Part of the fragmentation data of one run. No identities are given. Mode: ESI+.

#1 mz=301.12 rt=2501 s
m/z: 153.0608 170.9590 172.0222 188.9829 190.0257
Abundance: 22 819 119 1000 110

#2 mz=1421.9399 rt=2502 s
m/z: 977.9740 979.0074 1057.9583 1077.9647 1078.9725 1089.8945 1090.5298 1177.9061 1178.8630 1190.0050 1191.0027 1289.9250 1290.8354 1421.9562
Abundance: 111 43 39 167 38 158 40 84 48 256 72 483 86 1000

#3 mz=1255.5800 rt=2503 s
m/z: 1131.3933 1143.1625 1154.8071 1188.4763 1193.6323 1200.1212 1209.5663 1213.1379 1223.4602 1224.8486 1229.8962 1233.7917 1236.4104 1237.7643
Abundance: 276 317 286 437 356 369 276 409 583 565 759 296 942 1000

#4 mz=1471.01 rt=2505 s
m/z: 1001.3004 1185.0859 1285.8669 1313.9406 1329.7253 1339.3193 1367.7083 1370.3638 1404.7686 1411.6104 1430.5732 1435.0331 1440.2189 1453.3492
Abundance: 334 290 295 521 315 662 407 643 1000 549 388 478 530 368

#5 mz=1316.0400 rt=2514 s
m/z: 1200.1570 1239.7883 1247.6322 1248.3749 1250.2102 1250.9487 1258.7858 1267.0775 1277.3838 1279.1758 1281.7688 1292.7249 1295.9216 1298.6777
Abundance: 416 427 508 469 593 488 391 433 383 448 693 1000 487 413

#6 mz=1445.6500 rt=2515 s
m/z: 1252.6273 1298.4858 1331.0454 1383.7339 1396.6534 1400.7257 1407.6615 1410.1847 1411.6025 1421.7214 1424.0128 1425.9335 1426.8594 1428.3345
Abundance: 95 168 125 1000 111 92 106 88 97 187 128 125 161 243

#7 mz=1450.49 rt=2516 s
m/z: 1337.9895 1341.6887 1356.2754 1385.4327 1397.5895 1399.3358 1402.1896 1407.9419 1413.9950 1416.3824 1425.7983 1430.4247 1431.5375 1432.9808
Abundance: 355 498 469 796 370 305 320 328 373 450 526 1000 404 325

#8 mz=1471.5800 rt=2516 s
m/z: 1135.5334 1186.7279 1238.8649 1286.0127 1315.7114 1328.3920 1333.5037 1372.7732 1394.9252 1423.1625 1424.1713 1449.2906 1451.2369 1452.2997
Abundance: 236 206 244 305 203 195 217 200 1000 241 362 571 229 293

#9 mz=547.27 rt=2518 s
m/z: 174.9866 177.0557 220.9965 265.1646 309.1664 327.2853 353.1285 371.2914 397.1332 415.3535 441.2662 459.3058 503.3029 529.1819
Abundance: 174 953 597 543 610 173 527 157 255 295 244 808 1000 248

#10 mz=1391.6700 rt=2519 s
m/z: 601.3087 1221.1267 1291.3042 1322.2451 1326.5914 1329.4678 1350.7446 1355.6827 1360.8959 1366.5651 1367.3799 1368.2954 1370.9658 1372.0149
Abundance: 253 280 281 291 308 245 448 560 1000 568 361 500 226 348

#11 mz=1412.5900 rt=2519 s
m/z: 1194.4622 1275.4706 1296.9717 1310.4445 1323.5920 1342.4354 1352.1680 1366.3409 1377.4614 1383.9075 1388.0305 1392.5356 1393.6249 1394.6211
Abundance: 393 285 272 343 313 715 276 303 508 1000 284 440 490 582

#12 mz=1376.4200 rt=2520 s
m/z: 1146.5991 1153.4180 1274.9877 1278.2371 1304.7524 1308.2302 1309.1201 1340.2699 1341.4834 1345.9231 1356.4531 1357.9211 1359.3220 1366.0884
Abundance: 302 272 771 351 376 338 1000 372 323 443 754 557 424 331

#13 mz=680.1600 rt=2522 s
m/z: 474.7859 542.7900 544.7283 552.8478 610.7357 611.7881 612.7271 622.7855 632.8923 633.8201 660.9282 661.5962 662.3953 663.3563
Abundance: 117 568 133 208 1000 612 275 188 157 183 211 340 175 135

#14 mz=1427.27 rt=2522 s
m/z: 1334.0146 1364.5044 1372.7288 1376.4497 1380.6282 1383.7161 1387.1166 1389.4647 1394.8215 1395.5016 1398.6132 1400.2321 1407.0903 1408.9293
Abundance: 156 164 309 143 169 156 177 238 176 1000 165 299 146 199

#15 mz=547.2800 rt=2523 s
m/z: 177.0048 221.1255 265.1118 283.2056 309.1923 327.2806 353.2278 371.2432 397.3054 415.3636 441.1290 459.3692 503.3597 529.1506
Abundance: 1000 566 448 209 660 240 559 272 316 222 245 742 887 260

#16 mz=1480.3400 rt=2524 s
m/z: 1251.4779 1340.7623 1365.4885 1386.5996 1420.8501 1422.1477 1429.7565 1433.7255 1444.0458 1447.5455 1448.9349 1450.9491 1455.8273 1462.9259
Abundance: 172 169 182 206 193 265 134 251 149 1000 240 138 376 174

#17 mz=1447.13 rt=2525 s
m/z: 993.6306 1242.3896 1275.7925 1308.6781 1358.7617 1366.4159 1371.0769 1379.2726 1392.2357 1401.9938 1409.2826 1418.9784 1422.6459 1430.8422
Abundance: 275 489 461 353 307 447 1000 287 507 472 479 644 747 502

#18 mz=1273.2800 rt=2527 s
m/z: 1066.8296 1101.9644 1136.4785 1174.1288 1189.3162 1205.5201 1225.7671 1235.6505 1237.4470 1239.0703 1249.1820 1250.3445 1253.4216 1256.0784
Abundance: 443 377 335 398 448 385 451 561 681 791 939 1000 325 373

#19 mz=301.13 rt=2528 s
m/z: 170.8985 171.9919 189.0188 189.9465
Abundance: 990 110 1000 68

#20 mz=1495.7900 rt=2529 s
m/z: 1192.3701 1349.9180 1365.6846 1375.8721 1394.0023 1422.3430 1425.4161 1445.7659 1447.0564 1451.4200 1460.3324 1465.8093 1466.7311 1467.9562
Abundance: 583 718 560 617 902 476 917 757 483 1000 644 461 825 895

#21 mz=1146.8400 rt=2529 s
m/z: 942.5183 1010.4790 1043.4496 1064.6951 1077.5522 1078.4994 1085.5702 1100.6614 1103.5322 1111.7300 1112.6368 1114.5532 1122.6713 1127.8868
Abundance: 419 455 439 468 670 623 457 479 439 1000 414 444 447 778

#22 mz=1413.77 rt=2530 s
m/z: 1028.3024 1276.7529 1343.2129 1344.3887 1345.8927 1361.2897 1368.6982 1372.2136 1379.3398 1380.1304 1385.5931 1387.0104 1394.9136 1398.3126
Abundance: 436 453 445 358 532 283 300 458 376 375 290 1000 480 354

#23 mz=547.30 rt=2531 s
m/z: 177.0591 221.0718 223.2104 265.0602 309.1868 327.1984 353.2072 371.2172 397.0944 415.3571 441.1016 459.3228 503.2999 529.3555
Abundance: 868 535 128 586 515 196 522 160 290 265 234 595 1000 169

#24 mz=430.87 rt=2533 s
m/z: 226.8899 293.9963 294.8826 342.0591 343.0978 362.8102
Abundance: 224 29 169 71 59 1000

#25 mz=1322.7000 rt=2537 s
m/z: 978.0703 990.0002 1077.9067 1090.0546 1091.0784 1171.2456 1189.9465 1190.9424 1220.5663 1252.6782 1254.3740 1286.8610 1297.0667 1303.1497
Abundance: 133 189 273 379 170 118 1000 268 132 117 223 429 254 132

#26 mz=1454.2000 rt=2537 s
m/z: 1244.7377 1316.1849 1345.8398 1350.8066 1383.8392 1384.8085 1410.3510 1417.7347 1422.4789 1427.8650 1428.9664 1429.7694 1433.7078 1437.5631
Abundance: 792 455 514 557 788 760 797 439 548 1000 488 568 626 627

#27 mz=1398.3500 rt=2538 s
m/z: 644.4458 1261.3564 1292.1774 1295.2507 1340.9324 1343.2588 1352.5742 1358.0444 1361.4410 1362.2793 1363.7375 1365.5121 1366.4116 1373.2646
Abundance: 308 369 314 439 337 334 327 284 480 613 1000 688 313 378

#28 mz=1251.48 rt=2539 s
m/z: 1046.9584 1113.6636 1114.5808 1124.0634 1181.3796 1182.4877 1184.2604 1194.2743 1215.6960 1216.4965 1217.4634 1226.6030 1231.6420 1233.5529
Abundance: 660 593 651 521 675 1000 420 589 937 574 418 763 574 536

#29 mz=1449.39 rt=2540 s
m/z: 1344.8943 1347.6011 1379.8186 1381.5267 1382.2067 1389.5398 1395.9462 1398.0956 1400.8440 1402.7235 1422.8175 1425.8795 1433.0925 1439.5629
Abundance: 404 333 529 252 277 337 413 209 1000 225 254 363 258 215

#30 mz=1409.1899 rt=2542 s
m/z: 1149.9838 1154.1353 1198.7299 1271.5133 1272.3624 1305.6682 1340.3068 1341.0868 1362.1051 1373.9092 1374.8405 1375.9486 1380.1486 1381.0190
Abundance: 407 1000 292 316 353 309 330 358 833 614 488 502 297 509

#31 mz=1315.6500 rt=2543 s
m/z: 1202.4756 1211.7993 1212.6986 1226.2531 1238.0428 1245.8834 1246.9753 1271.9336 1279.2781 1280.0093 1282.4517 1283.3905 1293.2716 1296.6665
Abundance: 320 1000 837 334 369 385 589 345 502 414 674 311 361 323

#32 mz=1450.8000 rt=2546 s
m/z: 1312.8578 1314.0347 1357.8693 1360.1326 1380.7360 1381.6001 1382.7207 1414.4662 1415.6398 1416.7908 1417.6788 1421.0592 1425.8287 1431.7960
Abundance: 216 213 223 280 345 238 281 403 395 473 318 220 1000 398

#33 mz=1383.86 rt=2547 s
m/z: 1279.8280 1280.7085 1291.5753 1313.8464 1315.5519 1316.3657 1336.1429 1337.1368 1347.4155 1348.3081 1349.4626 1350.3866 1360.1090 1363.7076
Abundance: 598 388 391 628 458 485 1000 389 402 819 619 585 402 454

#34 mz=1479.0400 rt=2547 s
m/z: 1273.3547 1354.6200 1374.7123 1376.2709 1408.6908 1428.0253 1429.6216 1439.0251 1443.4525 1444.5796 1445.5889 1447.8633 1453.9414 1454.6207
Abundance: 135 158 135 186 345 153 123 229 155 302 110 1000 140 540

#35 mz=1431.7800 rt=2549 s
m/z: 1260.2051 1327.8914 1354.1216 1361.7612 1364.3904 1368.4703 1369.7562 1391.1342 1395.7250 1396.8696 1402.4564 1406.8485 1411.3439 1415.2679
Abundance: 684 1000 458 886 549 821 756 567 473 850 496 674 559 547

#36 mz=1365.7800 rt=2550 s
m/z: 963.9557 1194.9006 1227.7078 1228.7932 1261.6550 1262.7529 1263.5986 1296.1011 1297.7495 1329.7185 1330.6621 1336.0165 1339.8434 1341.9258
Abundance: 431 488 409 403 537 695 579 381 443 1000 642 437 816 748

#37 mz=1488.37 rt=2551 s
m/z: 1226.9200 1350.5071 1377.7529 1409.8531 1417.2406 1418.0614 1418.9081 1421.2587 1439.2754 1452.9879 1453.9984 1461.2216 1462.4097 1463.8517
Abundance: 202 240 335 197 211 519 190 230 209 315 221 487 1000 381

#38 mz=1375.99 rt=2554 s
m/z: 1237.8486 1238.8220 1273.5964 1282.7159 1298.9318 1305.8560 1306.6865 1307.7307 1322.3193 1339.9475 1340.8672 1341.6057 1352.5500 1358.6318
Abundance: 462 492 443 611 377 867 573 379 368 1000 364 614 476 371

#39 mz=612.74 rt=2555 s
m/z: 267.0070 268.0410 281.0356 355.1111 356.0574 357.0464 358.1415 362.8322 372.0511 408.8989 430.9061 476.8799 544.3334 544.9448
Abundance: 89 94 73 769 1000 634 85 76 72 364 213 925 235 514

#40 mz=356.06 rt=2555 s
m/z: 267.0148 268.0260 268.9879 284.9205 285.9580 287.0408 339.0966 340.2115 341.1637
Abundance: 1000 703 340 169 135 54 43 43 25

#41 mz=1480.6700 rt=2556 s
m/z: 1319.0896 1376.8441 1377.8052 1395.1443 1410.0338 1422.0197 1437.4141 1444.2284 1445.4204 1448.3462 1451.0509 1452.1364 1457.0599 1460.5731
Abundance: 209 230 410 302 376 229 201 308 534 195 403 1000 215 212

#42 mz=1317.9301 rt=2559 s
m/z: 1193.0161 1213.9420 1214.8049 1224.4515 1248.3130 1249.8739 1275.0081 1280.0415 1281.7418 1282.4819 1283.4523 1285.7297 1295.3733 1298.5006
Abundance: 344 447 372 467 906 1000 451 387 494 696 325 432 726 349

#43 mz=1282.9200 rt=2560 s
m/z: 1100.0364 1145.6589 1179.3140 1212.9178 1214.0999 1215.0562 1221.6387 1246.9828 1247.9441 1248.7543 1249.8293 1252.7262 1258.3486 1265.4141
Abundance: 288 281 357 754 1000 242 337 499 640 375 321 216 258 224

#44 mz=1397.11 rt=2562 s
m/z: 1236.8971 1294.0200 1295.8452 1303.8000 1326.7656 1328.1498 1340.6339 1352.5344 1361.2410 1362.2758 1363.2007 1365.0223 1365.6426 1371.1818
Abundance: 438 441 604 408 660 732 359 448 854 1000 339 348 362 730

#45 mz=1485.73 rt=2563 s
m/z: 1290.4733 1314.5569 1347.5388 1358.9265 1371.5122 1415.9279 1416.7386 1440.7003 1449.5341 1450.8314 1453.0275 1458.0852 1461.4222 1465.5387
Abundance: 103 102 107 116 124 168 105 100 163 252 122 1000 142 115

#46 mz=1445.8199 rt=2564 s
m/z: 1250.7098 1318.2028 1319.0867 1344.5233 1375.6217 1376.4587 1377.2249 1381.9312 1409.3524 1411.0328 1411.8345 1421.9469 1422.8347 1425.1320
Abundance: 207 152 156 160 147 262 242 227 425 788 236 1000 184 289

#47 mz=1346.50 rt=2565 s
m/z: 1219.4192 1221.1155 1242.3208 1243.3121 1276.3848 1277.5601 1278.5359 1302.0881 1309.3237 1310.5833 1311.3397 1312.6016 1314.1250 1317.2731
Abundance: 438 372 411 429 494 643 520 455 406 555 771 462 1000 516

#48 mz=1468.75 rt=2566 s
m/z: 1330.8954 1366.6067 1387.6340 1389.1036 1398.1552 1398.9231 1400.0863 1422.1312 1426.1116 1432.9065 1434.7067 1444.1582 1445.8905 1450.0488
Abundance: 599 686 989 615 964 925 899 610 913 613 923 952 1000 732

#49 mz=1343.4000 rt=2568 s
m/z: 1206.7239 1210.2358 1239.2769 1240.4636 1251.6154 1273.3657 1274.3998 1296.6089 1307.1761 1307.9912 1308.7910 1309.7959 1313.5942 1318.6018
Abundance: 497 360 413 411 366 1000 772 377 985 496 509 358 340 480

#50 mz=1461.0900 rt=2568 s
m/z: 1323.2195 1334.7085 1358.0010 1367.3429 1373.3230 1377.2156 1390.7192 1391.9119 1408.3873 1424.7959 1425.7465 1426.7258 1428.1824 1443.0929
Abundance: 262 315 270 267 271 367 497 1000 426 784 437 567 277 286

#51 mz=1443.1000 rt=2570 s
m/z: 1248.7959 1301.3416 1339.2749 1373.0846 1374.8346 1375.5588 1382.0774 1407.0433 1408.0165 1409.5537 1411.4547 1417.9591 1418.7833 1419.8214
Abundance: 251 284 353 761 772 270 278 482 597 1000 363 428 348 287

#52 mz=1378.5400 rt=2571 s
m/z: 1183.9951 1185.0211 1274.3129 1275.4313 1276.8760 1308.3795 1309.8523 1331.2793 1332.3741 1342.4089 1343.6738 1344.6698 1351.4653 1353.8743
Abundance: 189 200 204 303 206 533 648 394 233 1000 351 310 297 343

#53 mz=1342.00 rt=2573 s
m/z: 1158.3154 1204.3350 1238.0171 1249.3160 1272.0676 1272.7739 1273.5413 1282.6530 1294.9180 1306.0150 1307.1652 1308.4532 1309.8878 1318.7832
Abundance: 423 389 398 375 415 412 541 394 930 811 1000 495 389 552

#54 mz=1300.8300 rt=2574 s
m/z: 1094.3680 1116.6113 1162.6826 1173.9122 1196.7068 1207.6799 1230.5039 1231.3147 1253.6520 1264.8743 1266.0386 1266.7767 1275.3375 1276.0872
Abundance: 326 471 355 385 369 380 593 1000 349 818 623 557 536 366

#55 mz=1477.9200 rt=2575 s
m/z: 1330.9596 1340.3906 1341.4136 1350.0748 1368.1667 1374.3037 1385.5511 1386.5543 1407.4293 1408.3293 1442.1254 1443.7241 1453.5382 1457.3798
Abundance: 222 209 184 179 1000 270 231 274 161 329 396 364 528 317

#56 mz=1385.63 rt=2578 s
m/z: 1257.8281 1258.8093 1281.8828 1315.5209 1316.5703 1317.6147 1349.5139 1351.1123 1351.9553 1352.7056 1357.0110 1360.7539 1361.9270 1362.9629
Abundance: 348 515 381 1000 510 730 879 406 586 342 332 667 405 383

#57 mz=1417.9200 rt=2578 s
m/z: 1233.5186 1257.9419 1290.9434 1313.6608 1325.7457 1347.3845 1348.4639 1350.5520 1382.8130 1387.4191 1388.6616 1392.6143 1394.4542 1395.8173
Abundance: 537 503 836 530 799 522 831 580 578 828 859 1000 513 764

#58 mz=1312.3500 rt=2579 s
m/z: 1184.8691 1242.1599 1243.1121 1244.2792 1264.4941 1265.3633 1276.0411 1277.1638 1278.2084 1287.2495 1288.2686 1291.2136 1292.4590 1293.6660
Abundance: 288 817 636 413 416 414 303 1000 555 358 807 643 512 286

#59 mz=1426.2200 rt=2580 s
m/z: 1299.3865 1300.8955 1332.8967 1351.5176 1355.5728 1356.3494 1357.3893 1378.9331 1390.4596 1392.3778 1399.8766 1402.0048 1403.3265 1423.9742
Abundance: 205 300 227 598 237 332 352 264 469 243 234 263 708 1000

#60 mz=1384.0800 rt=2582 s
m/z: 1132.7097 1198.5480 1279.7026 1313.5281 1314.2872 1315.4368 1330.2023 1331.4236 1348.0283 1349.0435 1349.9744 1359.2368 1360.2582 1366.8071
Abundance: 406 365 545 744 535 442 396 399 946 1000 483 959 676 537

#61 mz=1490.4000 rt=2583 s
m/z: 1308.5847 1356.3066 1363.2081 1365.2283 1397.9242 1412.7064 1420.8019 1421.7701 1431.4854 1438.2328 1441.7687 1453.6333 1454.3954 1457.9551
Abundance: 431 459 551 808 947 415 469 853 903 1000 451 784 579 690

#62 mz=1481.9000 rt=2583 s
m/z: 1321.2383 1354.7561 1368.8466 1388.5930 1389.3064 1404.4069 1413.0636 1422.2592 1433.6437 1445.1066 1445.9957 1446.8574 1447.6261 1457.8383
Abundance: 86 167 178 167 173 95 87 159 136 364 93 245 1000 559

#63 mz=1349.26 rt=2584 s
m/z: 1165.7095 1208.6160 1212.7202 1222.5283 1279.3029 1301.4084 1302.8608 1313.2109 1314.5042 1315.4573 1317.7639 1324.1998 1326.2837 1331.6274
Abundance: 769 507 1000 494 395 585 989 736 755 435 404 978 544 436

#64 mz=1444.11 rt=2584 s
m/z: 1248.7004 1325.3541 1350.7190 1369.0531 1373.5625 1374.4628 1375.4166 1376.5326 1397.0724 1408.6305 1411.3459 1419.1791 1420.5531 1423.9930
Abundance: 267 654 360 368 322 469 412 273 319 1000 323 459 488 254

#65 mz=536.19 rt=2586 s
m/z: 281.0804 298.8947 308.8795 398.8658 408.8338 422.9355 466.8919 467.9500 468.9261 488.8486 489.9503 502.9771 518.8826 520.0593
Abundance: 660 98 36 53 73 60 84 26 30 61 37 484 1000 29

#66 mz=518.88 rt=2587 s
m/z: 221.0976 281.1259 298.8403 415.1314 503.0737
Abundance: 22 1000 111 35 594

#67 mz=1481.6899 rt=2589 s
m/z: 1326.1940 1346.4984 1355.4238 1382.2832 1387.9640 1409.3385 1411.6432 1412.6233 1445.8934 1448.7328 1449.7749 1456.5082 1457.6305 1461.0791
Abundance: 198 200 208 320 530 215 199 558 473 419 361 259 1000 194

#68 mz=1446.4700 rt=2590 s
m/z: 1251.3708 1327.9905 1357.6074 1376.5393 1377.5472 1380.4000 1384.2693 1399.5282 1404.9165 1409.4613 1411.3306 1412.2772 1413.2861 1423.7188
Abundance: 149 158 164 210 174 174 371 149 1000 278 707 357 188 149

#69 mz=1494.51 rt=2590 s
m/z: 1307.6938 1361.2056 1368.5272 1401.0203 1402.1174 1402.8887 1424.2351 1425.0894 1438.0123 1438.7769 1448.6721 1458.8962 1469.8113 1475.0045
Abundance: 356 376 352 446 404 358 490 597 390 601 368 851 1000 453

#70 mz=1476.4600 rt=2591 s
m/z: 1308.7721 1349.8898 1383.2365 1406.1226 1407.0415 1429.0541 1430.0878 1432.8854 1440.7028 1441.5682 1442.5992 1449.3793 1451.1664 1452.0956
Abundance: 537 573 488 701 749 897 956 775 773 692 1000 490 631 736

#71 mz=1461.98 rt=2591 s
m/z: 1324.7684 1331.6035 1359.7454 1368.2328 1370.7402 1372.2708 1391.8900 1415.3708 1417.6417 1425.9489 1426.8497 1429.0735 1437.5414 1438.5715
Abundance: 248 275 184 225 285 190 209 218 233 1000 185 332 253 739

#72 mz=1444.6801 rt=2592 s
m/z: 1208.8475 1284.1282 1306.4573 1308.9934 1321.4193 1325.6173 1355.0272 1374.2906 1375.2495 1408.8253 1410.2733 1412.5802 1419.4595 1425.0878
Abundance: 534 1000 366 644 451 682 386 565 532 987 599 913 632 372

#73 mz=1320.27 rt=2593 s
m/z: 878.0653 977.9755 990.0599 1078.0424 1090.1084 1189.9602 1226.9875 1251.2245 1252.4668 1272.4204 1273.3821 1274.3276 1285.7947 1295.7175
Abundance: 165 297 311 372 552 1000 204 109 185 116 144 136 135 188

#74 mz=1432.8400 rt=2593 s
m/z: 1294.5752 1306.5513 1339.5032 1340.1658 1362.6505 1363.8696 1365.0641 1391.4027 1396.4164 1397.2413 1398.9524 1400.7180 1412.7380 1422.9331
Abundance: 368 555 422 344 1000 340 453 307 802 487 297 317 301 484

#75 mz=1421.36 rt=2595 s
m/z: 977.8995 1078.0042 1079.0496 1090.0243 1177.9695 1190.0288 1191.1104 1289.9722 1291.0873 1329.5293 1337.3217 1385.3315 1387.6688 1399.7241
Abundance: 330 202 174 740 218 788 214 1000 339 107 119 133 390 343

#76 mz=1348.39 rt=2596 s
m/z: 1165.5681 1222.3677 1228.3928 1255.1602 1278.6511 1300.0425 1308.3113 1311.2363 1312.2671 1313.3447 1314.7288 1317.1833 1322.9641 1323.8876
Abundance: 370 334 402 351 694 646 569 657 571 637 1000 447 557 402

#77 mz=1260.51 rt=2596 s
m/z: 1076.6195 1077.5867 1101.3682 1122.5742 1141.1023 1190.5305 1191.6997 1192.6465 1196.2859 1225.0933 1229.6486 1235.8054 1241.6765 1242.5503
Abundance: 396 288 369 301 253 1000 292 396 293 281 294 550 554 509

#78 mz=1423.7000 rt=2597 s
m/z: 978.0662 1078.0334 1090.0300 1189.9502 1290.0221 1290.9993 1386.4414 1388.4784 1421.9147
Abundance: 27 25 69 82 108 51 53 22 1000

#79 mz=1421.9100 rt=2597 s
m/z: 865.9984 878.1602 958.0093 978.0265 978.8170 1078.0161 1090.0509 1091.1216 1178.0220 1189.9984 1190.9014 1270.8342 1289.9248 1291.0665
Abundance: 53 83 47 191 44 269 472 32 193 582 129 30 1000 155

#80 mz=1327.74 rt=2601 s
m/z: 1124.5690 1134.4900 1167.1624 1189.5636 1234.0315 1250.1920 1258.0942 1258.9230 1281.1674 1291.7013 1292.8259 1293.9683 1303.9241 1309.6923
Abundance: 271 331 408 324 339 473 460 368 285 1000 495 667 475 318

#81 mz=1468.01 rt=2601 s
m/z: 1153.6654 1331.1704 1340.5300 1358.0112 1363.5120 1382.7456 1397.6147 1399.0537 1420.3883 1429.5194 1431.5856 1432.3915 1433.4130 1443.0392
Abundance: 584 419 471 450 358 443 1000 404 520 623 946 392 451 633

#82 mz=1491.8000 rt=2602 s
m/z: 1308.6132 1376.8306 1399.2167 1427.5839 1434.0929 1440.7584 1454.9838 1456.7111 1460.9991 1462.7325 1464.4851 1467.9513 1472.6085 1489.9540
Abundance: 202 160 239 180 354 215 187 278 583 1000 285 551 463 408

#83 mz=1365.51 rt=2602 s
m/z: 1259.4774 1273.2256 1283.5308 1295.3409 1296.3181 1310.4686 1326.8469 1329.1082 1330.7229 1331.5592 1334.2300 1336.4863 1343.2228 1348.1012
Abundance: 438 294 649 690 439 413 450 560 1000 500 469 329 298 371

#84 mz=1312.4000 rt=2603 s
m/z: 1130.0527 1174.7532 1193.1466 1200.9169 1209.9197 1214.4451 1242.2214 1244.1324 1249.3013 1265.5942 1277.4026 1281.4832 1289.0153 1293.3497
Abundance: 430 427 372 443 306 273 318 383 432 465 1000 463 280 327

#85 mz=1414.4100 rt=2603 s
m/z: 1311.0631 1323.3798 1327.7391 1357.9734 1365.4108 1369.0120 1370.2527 1378.3278 1379.5784 1390.0397 1390.9480 1392.0436 1393.7253 1394.8490
Abundance: 491 371 297 394 631 771 399 340 425 548 361 367 550 1000

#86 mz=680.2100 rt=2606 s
m/z: 496.8110 542.8654 564.8300 610.7880 611.8245 612.8541 620.7895 621.8810 622.9472 632.8113 633.8737 650.8501 661.4189 663.4240
Abundance: 357 345 200 1000 365 357 441 211 171 884 371 194 364 249

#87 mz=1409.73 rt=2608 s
m/z: 1123.4098 1295.7507 1316.7600 1339.9352 1346.9042 1358.5774 1361.1836 1362.3567 1373.6431 1374.9144 1376.8676 1377.7874 1384.7904 1389.2734
Abundance: 381 396 467 540 812 985 422 464 1000 632 435 717 965 489

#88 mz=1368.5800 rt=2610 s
m/z: 1230.5492 1242.2500 1254.0378 1277.8945 1299.4694 1318.3746 1322.0402 1324.0420 1332.9543 1335.0587 1337.7026 1339.8301 1344.3794 1349.5820
Abundance: 478 706 573 490 472 1000 455 645 824 711 554 565 930 568

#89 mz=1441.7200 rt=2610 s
m/z: 1253.5906 1293.0298 1310.3818 1334.5261 1371.2649 1384.7246 1396.7343 1398.7684 1400.5975 1403.4200 1404.6073 1405.7722 1418.0782 1419.6041
Abundance: 350 262 308 369 438 265 398 460 362 464 253 1000 476 275

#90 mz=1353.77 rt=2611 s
m/z: 1171.0593 1217.4622 1250.5377 1283.9924 1285.1003 1285.9265 1290.0519 1292.8954 1305.4529 1314.6760 1318.2688 1328.9021 1329.6981 1331.7739
Abundance: 497 443 573 526 843 559 565 1000 445 450 438 761 445 511

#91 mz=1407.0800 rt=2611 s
m/z: 1222.3447 1270.4670 1320.6824 1326.5559 1337.4272 1338.9261 1367.7812 1371.8602 1373.6852 1374.8126 1377.8328 1378.9558 1383.7269 1389.0480
Abundance: 239 239 201 375 300 390 1000 349 212 483 197 812 224 199

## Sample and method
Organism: Prochlorococcus marinus
Mass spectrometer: LTQ XL
Preparation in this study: Total lipid extract of culture; LTQ XL mass spectrometry, positive ion mode.
Material: culture cells
Extract: total lipid extract
Method: LTQ XL, positive mode
Strain: MIT 9215
Dataset: Prochlorococcus marinus str. MIT 9215 TLE positive mode
